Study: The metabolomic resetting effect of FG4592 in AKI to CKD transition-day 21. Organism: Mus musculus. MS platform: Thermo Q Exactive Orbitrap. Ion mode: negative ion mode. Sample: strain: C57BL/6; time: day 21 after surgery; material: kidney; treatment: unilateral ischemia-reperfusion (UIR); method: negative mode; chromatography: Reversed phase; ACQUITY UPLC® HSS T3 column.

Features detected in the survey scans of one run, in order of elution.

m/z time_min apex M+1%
127.002 11.02 2.7e4 -
125.899 11.03 4.6e4 -
121.943 11.03 2.9e4 -
223.101 11.03 3.4e4 -
223.046 11.03 3.1e4 -
118.050 11.04 3.6e5 -
124.039 11.04 3.3e5 -
123.055 11.04 3.0e4 -
169.015 11.05 3.3e4 -
96.959 11.05 2.9e4 -
135.970 11.05 3.8e5 -
138.001 11.05 2.8e4 -
183.076 11.06 2.6e4 -
137.966 11.06 2.6e4 -
134.888 11.07 3.0e4 -
299.098 11.07 3.0e4 -
169.086 11.07 2.5e4 -
136.998 11.07 3.7e5 -
124.039 11.07 3.3e5 -
134.035 11.07 3.7e4 -
334.996 11.07 3.4e4 -
377.234 11.07 3.0e4 -
100.039 11.07 3.0e4 -
99.044 11.07 2.8e4 -
168.040 11.07 2.6e4 -
207.102 11.08 1.1e5 -
125.899 11.08 4.4e4 -
119.024 11.08 3.3e4 -
174.022 11.08 2.9e4 -
164.064 11.08 2.5e4 -
242.176 11.09 2.6e4 -
124.039 11.10 3.4e5 -
126.928 11.10 3.0e4 -
316.123 11.10 2.9e4 -
137.023 11.11 3.3e5 -
302.089 11.11 3.5e4 -
170.045 11.12 6.1e4 -
255.087 11.12 3.0e4 -
122.023 11.13 4.3e5 -
135.970 11.13 3.9e5 -
352.222 11.13 4.2e4 -
208.054 11.13 2.8e4 -
393.102 11.14 4.0e4 -
593.131 11.14 3.5e4 -
383.211 11.14 2.9e4 -
369.240 11.14 2.8e4 -
288.954 11.14 2.7e4 -
162.048 11.15 6.2e4 -
125.899 11.15 5.7e4 -
153.867 11.15 4.3e4 -
135.893 11.16 5.6e5 -
142.923 11.16 1.9e5 -
351.218 11.16 1.1e5 -
171.831 11.16 4.0e4 -
127.896 11.16 3.4e4 -
271.062 11.17 1.2e5 -
213.088 11.17 2.9e4 -
136.998 11.18 3.7e5 -
174.076 11.19 2.6e4 -
236.105 11.19 8.3e4 -
330.138 11.19 2.9e4 -
259.101 11.20 3.2e4 -
163.003 11.20 2.8e4 -
135.970 11.21 4.0e5 -
124.039 11.21 3.7e5 -
118.050 11.21 3.6e5 -
365.140 11.21 4.2e4 -
208.097 11.21 3.4e4 -
142.050 11.22 4.2e5 -
278.140 11.22 1.3e5 -
221.154 11.22 5.9e4 -
136.862 11.22 4.0e4 -
134.888 11.22 3.9e4 -
220.146 11.22 3.5e4 -
159.055 11.22 2.7e4 -
299.105 11.23 9.2e4 -
306.998 11.23 4.0e4 -
329.153 11.23 3.7e4 -
216.853 11.23 3.2e4 -
352.999 11.23 2.6e4 -
197.092 11.23 2.5e4 -
122.023 11.24 4.5e5 -
162.055 11.24 3.6e5 -
126.018 11.24 2.6e5 -
356.172 11.24 6.1e4 -
138.030 11.24 5.1e4 -
334.996 11.24 3.5e4 -
346.170 11.25 7.0e4 -
245.044 11.25 5.3e4 -
265.145 11.25 3.1e4 -
269.088 11.25 2.8e4 -
169.086 11.25 2.7e4 -
419.211 11.25 2.6e4 -
309.993 11.26 1.1e5 -
310.990 11.26 5.2e4 -
381.265 11.26 3.4e4 -
179.045 11.26 3.0e4 -
223.101 11.27 1.3e5 -
430.977 11.27 4.1e4 -
172.039 11.27 2.9e4 -
308.993 11.27 5.3e5 -
135.970 11.27 4.1e5 -
137.023 11.27 3.2e5 -
131.034 11.27 2.7e5 -
167.836 11.27 7.4e4 -
269.132 11.27 5.2e4 -
210.066 11.27 4.7e4 -
162.981 11.27 3.3e4 -
155.865 11.27 3.1e4 -
311.223 11.27 3.0e4 -
295.104 11.27 2.9e4 -
168.040 11.27 2.7e4 -
291.990 11.27 2.6e4 -
256.072 11.28 4.5e5 22
142.923 11.28 2.4e5 -
169.833 11.28 8.8e4 -
152.045 11.28 4.0e4 -
166.043 11.28 3.2e4 -
152.071 11.28 3.0e4 -
341.074 11.28 2.8e4 -
122.023 11.29 4.7e5 -
599.256 11.29 7.2e4 98
94.979 11.29 6.0e4 -
273.884 11.29 5.2e4 -
270.208 11.29 3.5e4 -
278.982 11.29 3.2e4 -
253.074 11.29 2.9e4 -
324.022 11.29 2.8e4 -
116.024 11.29 2.8e4 -
303.161 11.29 2.7e4 -
134.035 11.30 4.1e4 -
132.055 11.30 3.1e4 -
113.925 11.30 3.1e4 -
188.035 11.30 2.8e4 -
322.180 11.30 1.2e5 -
256.192 11.30 6.5e4 -
125.899 11.30 5.5e4 -
324.177 11.30 4.0e4 -
349.198 11.31 9.8e4 -
332.209 11.31 8.8e4 -
152.885 11.31 7.7e4 -
196.061 11.31 2.8e4 -
118.050 11.32 3.5e5 -
149.987 11.32 3.7e4 -
134.024 11.32 3.0e4 -
104.952 11.32 2.8e4 -
258.073 11.32 2.6e4 -
87.007 11.33 4.0e5 -
129.018 11.33 2.4e5 -
105.018 11.33 1.3e5 -
125.899 11.33 6.0e4 -
115.058 11.33 2.6e4 -
152.028 11.33 2.6e4 -
136.998 11.34 4.0e5 -
309.171 11.34 1.5e5 22
342.175 11.34 1.4e5 -
351.101 11.34 5.6e4 -
290.140 11.34 4.8e4 -
275.097 11.34 3.1e4 -
118.050 11.36 3.1e5 -
247.134 11.36 3.1e4 -
135.011 11.36 2.7e4 -
148.060 11.37 1.2e5 -
215.165 11.37 9.3e4 -
223.101 11.38 3.9e5 10
333.023 11.38 9.6e4 -
126.038 11.38 2.6e4 -
311.071 11.39 5.3e4 -
202.050 11.39 4.4e4 -
427.077 11.39 3.7e4 -
124.039 11.39 3.7e5 -
338.090 11.39 2.0e5 -
321.099 11.39 8.3e4 -
541.165 11.39 6.9e4 -
248.080 11.39 5.3e4 -
353.037 11.39 3.4e4 -
389.087 11.39 2.9e4 -
137.023 11.41 3.1e5 -
397.260 11.41 4.2e4 -
529.214 11.41 3.8e4 -
177.030 11.41 3.2e4 -
393.030 11.41 2.8e4 -
118.050 11.41 4.0e5 -
581.242 11.41 6.1e4 -
125.899 11.42 5.6e4 -
438.217 11.42 4.2e4 -
161.081 11.42 3.0e4 -
307.192 11.42 2.7e4 -
136.027 11.42 2.7e4 -
163.003 11.42 2.6e4 -
244.138 11.43 3.2e5 17
449.151 11.43 1.3e5 20
271.062 11.43 5.1e4 -
379.250 11.43 3.9e4 -
122.023 11.44 4.3e5 -
87.007 11.44 3.9e5 -
124.039 11.44 3.6e5 -
323.223 11.44 1.2e5 22
311.187 11.44 6.4e4 -
498.291 11.44 4.8e4 -
